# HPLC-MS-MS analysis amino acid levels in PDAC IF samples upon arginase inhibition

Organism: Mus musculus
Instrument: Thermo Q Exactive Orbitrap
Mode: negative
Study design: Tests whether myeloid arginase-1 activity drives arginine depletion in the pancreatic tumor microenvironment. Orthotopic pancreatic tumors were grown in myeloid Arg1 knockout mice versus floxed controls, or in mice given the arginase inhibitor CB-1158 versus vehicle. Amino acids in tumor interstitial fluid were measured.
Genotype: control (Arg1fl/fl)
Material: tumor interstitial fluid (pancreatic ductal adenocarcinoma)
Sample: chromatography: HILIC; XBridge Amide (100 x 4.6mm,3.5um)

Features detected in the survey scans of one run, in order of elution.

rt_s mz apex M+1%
822 89.0529 4.4e4 -
822 88.9960 2.9e4 -
824 121.0298 6.7e5 -
824 89.0023 1.1e5 -
824 89.0480 9.9e4 -
824 89.0343 5.6e4 -
824 89.0425 3.5e4 -
824 130.0595 1.8e4 -
825 87.0091 6.4e5 -
825 88.8499 5.2e4 -
825 119.0305 2.6e4 -
825 202.9875 1.5e4 -
827 158.9953 2.2e4 -
827 198.9756 2.1e4 -
827 130.0602 1.7e4 -
827 215.0327 1.6e4 -
827 89.0066 1.6e4 -
828 121.0295 7.4e5 -
828 116.9725 5.2e5 -
828 270.7785 6.6e4 -
828 142.9986 6.6e4 -
828 61.0201 3.1e4 -
828 260.9524 1.4e4 -
830 89.0351 6.3e4 -
831 258.9568 1.8e4 -
833 111.0200 5.6e5 -
833 98.9667 4.8e5 -
833 141.0112 4.9e4 -
833 174.9472 3.5e4 -
833 234.9205 3.5e4 -
833 119.0306 3.2e4 -
833 294.9417 2.3e4 -
833 200.9858 2.0e4 -
834 126.9051 2.8e5 -
834 88.6350 2.6e4 -
834 332.9516 1.8e4 -
834 133.0408 1.4e4 -
834 312.8981 1.4e4 -
836 89.0338 8.7e4 -
836 146.9660 8.0e4 -
837 88.6341 2.4e4 -
839 75.0089 4.6e5 -
839 60.0197 2.9e4 -
839 266.0782 1.5e4 -
840 87.0091 7.5e5 -
840 236.0047 1.4e4 -
842 130.0923 1.7e4 -
842 241.2172 1.5e4 -
842 136.1014 1.5e4 -
842 105.9603 1.4e4 -
842 124.9998 1.4e4 -
842 96.0093 1.4e4 -
843 89.0340 6.0e4 -
843 272.7756 2.6e4 -
843 155.0083 2.0e4 -
843 154.9953 1.9e4 -
845 98.9667 4.9e5 -
845 276.9317 1.8e4 -
845 62.0014 1.6e4 -
847 92.0346 1.5e5 -
847 89.0353 7.2e4 -
848 75.0089 4.4e5 -
848 89.0474 1.1e5 -
848 61.0202 3.3e4 -
848 154.9966 1.5e4 -
850 89.0436 3.9e4 -
850 355.9781 3.6e4 -
850 141.0125 3.6e4 -
850 371.0060 1.8e4 -
850 294.0282 1.7e4 -
850 329.9588 1.5e4 -
850 113.0357 1.5e4 -
853 92.0345 1.7e5 -
853 89.2001 6.6e4 -
853 89.0146 4.6e4 -
853 135.0298 2.7e4 -
856 89.0345 5.2e4 -
857 89.1128 6.6e4 -
857 119.0410 1.4e4 -
859 92.0346 1.8e5 -
859 88.9361 4.3e4 -
859 89.0436 3.4e4 -
859 60.0198 2.9e4 -
859 135.0313 2.2e4 -
863 103.0400 6.5e5 -
863 74.0249 3.9e5 -
863 137.0966 1.4e4 -
865 61.0201 3.5e4 -
865 88.6350 2.7e4 -
865 89.4172 2.7e4 -
866 75.0089 4.6e5 -
866 89.0219 2.1e5 -
866 89.0473 1.2e5 -
866 89.0333 5.8e4 -
868 121.0299 7.6e5 -
868 111.0200 5.2e5 -
868 89.0151 6.5e4 -
868 119.0309 3.4e4 -
868 156.9842 2.7e4 -
868 89.0363 1.9e4 -
868 105.9603 1.9e4 -
868 290.9050 1.5e4 -
870 89.0024 1.0e5 -
870 88.8491 8.3e4 -
870 89.2001 7.4e4 -
870 98.9738 1.5e4 -
873 75.0089 4.7e5 -
873 89.0464 9.2e4 -
873 89.0338 6.9e4 -
874 98.9667 5.6e5 -
874 130.0510 1.8e5 -
874 60.0199 2.6e4 -
874 406.9362 1.4e4 -
876 89.0017 1.2e5 -
877 119.0309 3.4e4 -
877 135.0305 2.9e4 -
877 227.9898 1.6e4 -
879 167.9834 1.4e4 -
880 92.0346 1.9e5 -
880 114.9363 3.4e4 -
882 137.0275 1.8e4 -
883 103.0400 7.0e5 -
883 75.0089 4.9e5 -
886 154.9953 2.0e4 -
888 89.0028 7.2e4 -
888 314.9306 1.6e4 -
889 92.0346 1.9e5 -
889 114.9207 1.8e4 -
